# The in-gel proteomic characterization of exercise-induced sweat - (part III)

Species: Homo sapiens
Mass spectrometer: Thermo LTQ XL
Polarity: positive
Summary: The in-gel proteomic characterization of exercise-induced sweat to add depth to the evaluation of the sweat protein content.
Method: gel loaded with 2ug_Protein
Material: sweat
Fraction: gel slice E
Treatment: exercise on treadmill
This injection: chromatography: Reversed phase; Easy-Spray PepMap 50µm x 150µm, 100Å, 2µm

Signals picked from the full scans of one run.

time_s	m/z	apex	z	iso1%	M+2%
1284	932.478	3.9e5	1	41	-
1284	661.361	3.3e5	1	29	-
1330	443.040	9.6e5	1	12	-
1337	1066.747	1.0e6	3	135	-
1337	366.139	9.4e5	1	15	-
1337	657.233	8.4e5	1	25	-
1337	1599.617	6.7e5	2	158	-
1337	1183.126	6.5e5	3	160	-
1337	1115.433	4.9e5	3	138	-
1337	516.930	3.9e5	3	66	-
1337	774.892	3.3e5	2	105	-
1337	1271.503	3.3e5	2	82	-
1342	592.634	2.3e7	3	89	-
1342	888.448	6.9e6	2	104	-
1342	511.606	5.9e6	3	71	-
1342	766.905	4.7e6	2	82	-
1342	718.379	2.9e6	2	76	-
1342	586.631	2.3e6	3	100	-
1342	430.228	1.5e6	1	17	-
1342	899.439	1.1e6	2	96	-
1342	954.462	8.9e5	1	36	13
1342	1053.530	7.9e5	1	52	16
1342	501.265	6.9e5	1	22	-
1342	1152.599	6.4e5	1	64	-
1342	421.058	5.6e5	1	12	-
1342	669.852	5.5e5	2	50	-
1342	907.422	5.2e5	2	85	-
1342	824.419	5.2e5	2	77	-
1342	383.228	5.0e5	-	-	-
1342	1775.888	4.9e5	1	81	46
1342	576.802	4.3e5	2	54	-
1342	480.280	4.0e5	1	19	-
1342	1338.699	3.8e5	1	59	-
1342	479.256	3.7e5	3	57	-
1342	381.212	3.6e5	-	-	-
1342	629.324	3.6e5	-	-	-
1342	1435.752	3.5e5	1	81	36
1342	900.926	3.4e5	-	-	-
1342	766.382	3.2e5	-	-	-
1346	685.434	3.5e5	1	33	-
1349	1127.568	3.1e7	1	58	19
1349	564.287	2.8e7	2	57	-
1349	771.398	1.6e7	1	37	9
1349	514.297	1.1e7	1	24	3
1349	643.340	7.6e6	1	30	7
1349	870.467	5.7e6	1	43	13
1349	754.372	3.0e6	1	36	7
1349	357.176	2.8e6	1	16	3
1349	1056.531	1.7e6	1	52	17
1349	497.271	1.5e6	1	22	-
1349	575.278	1.5e6	2	50	-
1349	583.260	1.5e6	2	47	-
1349	614.277	1.2e6	1	26	-
1349	485.234	1.2e6	1	25	-
1349	1149.550	1.1e6	1	46	-
1349	435.737	1.1e6	2	44	-
1349	999.509	9.9e5	1	48	-
1349	1151.522	6.8e5	1	50	21
1349	500.258	6.4e5	2	45	-
1349	555.282	6.2e5	2	35	-
1349	576.266	6.2e5	2	68	-
1349	625.329	5.7e5	1	51	-
1349	528.768	5.5e5	2	47	-
1349	386.203	5.3e5	2	42	-
1349	1165.515	5.2e5	1	61	21
1349	417.245	4.7e5	1	18	-
1349	753.388	4.5e5	-	-	-
1349	591.246	4.0e5	2	67	-
1349	1181.486	3.2e5	1	69	-
1349	374.203	3.1e5	-	-	-
1349	853.439	2.9e5	1	44	-
1353	858.492	4.1e5	-	-	-
1362	660.969	4.8e5	3	98	-
1362	1013.436	4.7e5	2	85	-
1391	516.930	5.0e5	3	76	-
1391	774.893	4.4e5	-	-	-
1391	761.428	3.1e5	1	32	-
1399	552.796	4.8e5	-	-	-
1399	531.302	4.5e5	-	-	-
1399	571.294	3.5e5	2	56	-
1405	655.638	3.2e7	3	101	-
1405	982.953	1.6e7	2	104	-
1405	649.635	4.0e6	3	121	-
1405	869.389	3.3e6	2	85	-
1405	993.943	1.8e6	2	83	-
1405	846.430	1.2e6	1	52	-
1405	1001.926	9.5e5	2	110	-
1405	919.426	6.3e5	2	70	-
1405	718.372	5.6e5	1	34	-
1405	580.805	4.8e5	-	-	-
1405	388.255	4.4e5	-	-	-
1405	397.171	4.4e5	-	-	-
1405	580.262	3.9e5	-	-	-
1405	1004.935	3.7e5	1	44	24
1405	1103.584	3.4e5	-	-	-
1405	996.435	3.3e5	1	14	-
1405	829.403	3.2e5	-	-	-
1405	668.620	2.9e5	-	-	-
1405	837.891	2.9e5	-	-	-
1409	926.483	9.9e6	1	50	13
1409	463.745	3.2e6	2	45	-
1409	462.245	2.0e6	1	20	70
1409	599.304	1.1e6	-	-	-
1409	407.203	6.3e5	-	-	-
1409	813.399	5.2e5	-	-	-
1409	1009.912	5.1e5	2	109	-
1409	860.886	4.7e5	-	-	-
1409	753.329	3.8e5	1	43	-
1409	702.840	3.8e5	2	104	-
1413	782.382	3.5e7	1	44	11
1413	804.364	1.7e6	2	102	-
1413	391.695	1.5e6	2	46	-
1413	608.318	1.3e6	1	34	-
1413	695.350	7.5e5	-	-	-
1413	820.329	5.1e5	1	41	10
1413	480.259	5.1e5	1	28	-
1413	551.297	3.0e5	-	-	-
1417	842.508	7.2e6	1	44	11
1417	672.402	2.7e6	1	30	6
1417	743.440	2.7e6	1	37	9
1417	472.287	2.4e6	1	17	-
1417	571.355	1.4e6	1	26	5
1417	421.758	1.2e6	2	51	-
1417	412.752	3.3e5	2	39	-
1433	713.351	1.2e6	2	64	-
1433	571.295	2.9e5	2	53	-
1438	428.765	4.3e5	2	46	-
1443	990.481	4.4e6	1	50	16
1443	775.391	2.7e6	1	39	9
1443	495.744	1.8e6	2	49	-
1443	711.393	1.5e6	1	36	8
1443	388.199	1.3e6	2	34	-
1443	531.303	6.5e5	1	31	-
1443	614.340	3.4e5	1	35	-
1443	678.338	3.4e5	1	38	-
1443	660.969	3.1e5	3	123	-
1452	790.392	1.7e7	2	88	-
1452	527.263	1.2e7	3	83	-
1452	685.434	8.7e6	1	32	6
1452	673.342	6.1e6	2	75	-
1452	616.800	2.8e6	2	59	-
1452	845.465	2.2e6	-	-	-
1452	588.382	2.1e6	1	20	-
1452	1232.593	1.9e6	1	69	28
1452	1103.550	1.9e6	1	61	23
1452	517.345	1.8e6	1	21	-
1452	974.508	1.7e6	-	-	-
1452	1579.777	1.5e6	1	80	42
1452	754.873	1.0e6	2	72	-
1452	503.584	1.0e6	3	67	-
1452	557.339	8.0e5	-	-	-
1452	372.176	7.0e5	-	-	-
1452	668.408	6.4e5	-	-	-
1452	449.230	5.9e5	3	68	-
1452	388.135	5.6e5	-	-	-
1452	416.297	5.4e5	-	-	-
1452	1345.678	5.3e5	1	83	-
1452	477.233	4.6e5	-	-	-
1452	982.438	4.4e5	-	-	-
1452	552.780	4.3e5	-	-	-
1452	607.794	4.3e5	-	-	-
1452	501.218	3.6e5	-	-	-
1452	606.276	3.2e5	1	26	-
1452	487.757	3.0e5	-	-	-
1457	801.382	8.6e5	2	74	-
1457	809.365	6.3e5	2	77	-
1457	628.629	4.9e5	3	80	-
1457	423.236	3.2e5	-	-	-
1461	1286.493	3.0e5	-	-	-
1468	1599.617	3.0e5	2	115	-
1475	1164.113	5.8e6	-	-	-
1475	1164.447	5.1e6	-	-	-
1475	1745.666	2.7e6	1	69	-
1475	1746.167	2.6e6	-	-	-
1475	657.233	2.2e6	1	27	6
1475	435.773	1.1e6	2	56	-
1475	366.139	1.1e6	1	12	-
1483	629.836	4.3e6	1	4	-
1483	629.586	3.3e6	2	94	-
1483	504.070	2.3e6	-	-	-
1483	503.870	1.7e6	-	-	-
1483	630.338	1.6e6	-	-	-
1483	504.271	1.5e6	-	-	-
1483	797.399	1.0e6	-	-	-
1483	628.304	8.2e5	-	-	-
1483	763.738	7.8e5	-	-	-
1483	591.316	7.5e5	2	62	-
1483	531.935	7.3e5	3	75	-
1483	855.430	7.1e5	1	40	-
1483	504.471	6.6e5	-	-	-
1483	578.302	5.8e5	2	55	-
1483	640.850	5.8e5	2	73	-
1483	839.112	5.7e5	3	116	-
1483	764.072	4.6e5	-	-	-
1483	572.804	3.4e5	-	-	-
1483	504.672	3.4e5	-	-	-
1483	782.928	3.2e5	-	-	-
1483	515.219	3.1e5	-	-	-
1496	557.339	1.2e6	-	-	-
1496	691.326	5.6e5	2	90	-
1496	825.910	5.4e5	2	78	-
1496	550.942	5.2e5	3	85	-
1500	766.895	1.9e7	2	84	-
1500	565.308	1.4e7	1	28	4
1500	381.218	4.7e6	2	37	-
1500	1532.784	4.4e6	1	86	38
1500	777.885	1.6e6	2	69	-
1500	435.210	1.3e6	2	45	-
1500	785.868	1.2e6	2	84	-
1500	443.239	1.1e6	1	22	-
1500	755.334	1.0e6	1	35	-
1500	961.508	6.5e5	1	52	-
1500	968.482	6.4e5	1	52	13
1500	505.595	5.2e5	3	84	-
1500	372.687	4.9e5	2	35	-
1500	398.218	4.7e5	1	20	-
1500	360.191	4.4e5	-	-	-
1500	385.219	3.8e5	-	-	-
1500	744.366	3.7e5	1	32	-
1500	625.308	3.4e5	-	-	-
1500	788.877	3.4e5	2	95	-
1500	548.281	3.1e5	1	42	-
1500	702.866	3.1e5	2	85	-
1500	472.218	3.0e5	1	33	-
1500	796.859	3.0e5	2	64	-
1503	511.599	1.2e7	3	87	-
1503	761.429	8.8e6	1	42	8
1503	664.376	4.9e6	1	35	6
1503	772.361	4.3e6	1	42	8
1503	402.245	3.5e6	1	14	-
1503	643.319	1.5e6	1	34	-
1503	386.684	1.3e6	2	46	-
1503	572.281	1.0e6	1	30	-
1503	555.255	9.4e5	1	23	-
1503	1276.631	9.1e5	1	67	35
1503	626.292	9.0e5	1	31	-
1503	754.351	7.7e5	-	-	-
1503	1090.551	7.3e5	1	70	25
1503	426.213	6.1e5	1	24	-
1503	890.471	5.5e5	1	46	-
1503	387.166	4.9e5	1	13	-
1503	484.744	4.5e5	2	58	-
1503	778.867	4.2e5	2	110	-
1503	793.853	4.2e5	2	89	-
1503	757.890	3.4e5	2	150	-
1503	554.271	3.1e5	-	-	-
1503	598.297	3.0e5	-	-	-
1507	882.918	4.4e5	-	-	-
1513	1168.450	6.7e5	3	146	-
1513	1752.674	4.3e5	2	106	-
1526	870.418	3.5e5	-	-	-
1533	561.249	8.5e5	-	-	-
1533	651.331	7.2e5	2	76	-
1533	1122.494	3.9e5	-	-	-
1533	578.302	3.0e5	-	-	-
1541	571.294	3.1e5	2	71	-
1541	1164.775	2.9e5	-	-	-
1555	879.935	8.0e6	2	93	-
1555	890.925	3.3e5	1	35	-
1562	695.345	5.0e5	1	22	-
1581	738.395	9.0e5	2	72	-
1585	597.813	5.6e7	1	3	-
1585	597.562	4.5e7	2	83	-
1585	598.314	1.8e7	-	-	-
1585	720.705	1.2e7	3	111	-
1585	855.430	5.6e6	1	36	10
1585	628.303	5.3e6	1	24	-
1585	718.379	4.7e6	2	71	-
1585	511.607	3.6e6	3	74	-
1585	430.229	3.2e6	1	19	-
1585	954.462	2.9e6	1	40	10
1585	1053.531	2.6e6	1	51	16
1585	593.307	2.5e6	2	71	-
1585	593.557	2.4e6	-	-	-
1585	766.906	2.4e6	2	78	-
1585	683.010	2.3e6	3	82	-
1585	515.219	1.9e6	1	16	-
1585	669.853	1.8e6	2	67	-
1585	576.803	1.6e6	2	65	-
1585	501.265	1.5e6	1	25	-
1585	589.300	1.5e6	1	18	-
1585	761.728	1.4e6	3	106	-
1585	589.050	1.3e6	2	58	-
1585	758.400	1.3e6	3	83	-
1585	853.415	1.3e6	1	41	-
1585	741.387	1.2e6	1	33	-
1585	1008.508	1.1e6	1	50	13
1585	909.442	1.1e6	1	41	-
1585	428.219	1.0e6	2	46	-
1585	766.382	1.0e6	-	-	-
1585	527.268	8.7e5	2	40	-
1585	476.745	8.7e5	2	40	-
1585	725.356	8.6e5	1	34	-
1585	821.377	8.6e5	1	54	-
1585	751.372	8.6e5	1	30	-
1585	783.446	8.5e5	1	29	-
1585	594.058	8.5e5	-	-	-
1585	593.061	8.2e5	-	-	-
1585	479.255	8.2e5	3	67	-
1585	525.240	8.1e5	1	20	-
1585	454.203	7.8e5	-	-	-
1585	1338.699	6.7e5	1	61	24
1585	582.803	6.4e5	2	59	-
1585	383.228	6.4e5	-	-	-
1585	569.302	6.0e5	2	36	-
1585	980.517	5.8e5	1	51	-
1585	809.062	5.6e5	3	120	-
1585	569.052	5.4e5	2	81	-
1585	411.192	5.4e5	2	56	-
1585	891.430	4.6e5	1	36	-
1585	443.235	4.6e5	-	-	-
1585	477.735	4.5e5	-	-	-
1585	1205.108	4.4e5	2	174	-
1585	607.299	4.4e5	-	-	-
1585	400.193	4.3e5	-	-	-
1585	353.156	4.1e5	-	-	-
1585	385.219	4.1e5	-	-	-
1585	714.702	3.9e5	-	-	-
1585	485.282	3.9e5	-	-	-
1585	363.182	3.6e5	2	26	-
1585	578.550	3.5e5	-	-	-
1585	455.224	3.3e5	-	-	-
1585	865.942	3.3e5	2	65	-
1585	571.798	3.3e5	-	-	-
1585	612.345	3.2e5	-	-	-
1585	811.403	3.1e5	-	-	-
1585	383.695	3.1e5	-	-	-
1585	584.797	3.0e5	-	-	-
1585	446.219	2.9e5	-	-	-
1589	796.415	1.2e7	3	136	-
1589	1194.118	3.4e6	2	135	-
1589	1152.599	1.5e6	1	63	20
1589	838.404	1.1e6	1	43	-
1589	583.054	8.4e5	-	-	-
1589	556.319	8.2e5	-	-	-
1589	803.740	7.2e5	3	121	-
1589	624.308	7.1e5	1	30	-
1589	626.337	6.2e5	2	92	-
1589	723.377	6.0e5	-	-	-
1589	952.483	5.6e5	1	50	-
1589	553.272	5.3e5	-	-	-
1589	589.802	4.5e5	2	59	-
1589	1107.577	4.4e5	1	93	17
1589	1136.568	4.3e5	1	53	-
1589	652.340	3.8e5	1	34	-
1589	424.193	3.6e5	-	-	-
1589	1235.636	3.6e5	1	66	-
1589	1251.667	3.5e5	1	61	-
1589	425.213	3.0e5	-	-	-
1589	597.778	3.0e5	-	-	-
1589	397.218	3.0e5	-	-	-
1589	740.403	2.9e5	-	-	-
1594	685.434	1.5e6	1	38	-
1594	644.821	9.2e5	-	-	-
1594	626.289	4.0e5	-	-	-
1594	588.382	3.4e5	-	-	-
1598	650.306	1.4e7	3	104	-
1598	974.956	1.1e7	2	113	-
1598	785.873	9.1e6	2	85	-
1598	644.302	2.2e6	3	97	-
1598	861.392	2.0e6	2	99	-
1598	796.870	1.4e6	2	74	-
1598	985.947	1.3e6	2	97	-
1598	846.430	7.5e5	1	39	13
1598	702.840	6.7e5	2	53	-
1598	993.929	6.3e5	2	95	-
1598	1570.740	6.3e5	-	-	-
1598	1948.905	5.5e5	1	83	56
1598	852.387	4.3e5	2	91	-
1598	1001.914	4.3e5	2	67	-
1598	974.526	4.2e5	-	-	-
1598	397.171	4.0e5	-	-	-
1598	910.927	3.8e5	2	102	-
1598	977.460	3.8e5	-	-	-
1598	768.362	3.1e5	2	85	-
1613	684.844	4.4e6	-	-	-
1613	585.298	9.5e5	-	-	-
1613	456.898	8.2e5	3	63	-
1613	637.321	4.3e5	-	-	-
1613	435.900	3.0e5	-	-	-
1620	928.440	8.3e5	1	53	-
1626	1383.525	4.3e5	-	-	-
1626	1382.521	3.1e5	3	165	-
1648	726.345	4.7e7	2	78	-
1648	1104.498	9.7e6	-	-	-
1648	557.339	4.9e6	1	22	-
1648	717.370	3.6e6	-	-	-
1648	976.457	3.3e6	1	29	-
1648	477.233	1.9e6	1	25	-
1648	847.415	1.6e6	-	-	-
1648	606.276	1.2e6	-	-	-
1648	601.317	8.5e5	-	-	-
1648	601.066	6.6e5	2	84	-
1648	691.327	6.4e5	-	-	-
1648	372.176	5.8e5	-	-	-
1648	389.250	5.3e5	-	-	-
1648	717.841	4.6e5	-	-	-
1648	1120.460	4.0e5	1	59	25
1648	801.419	3.0e5	3	109	-
1652	1217.582	6.1e6	1	60	-
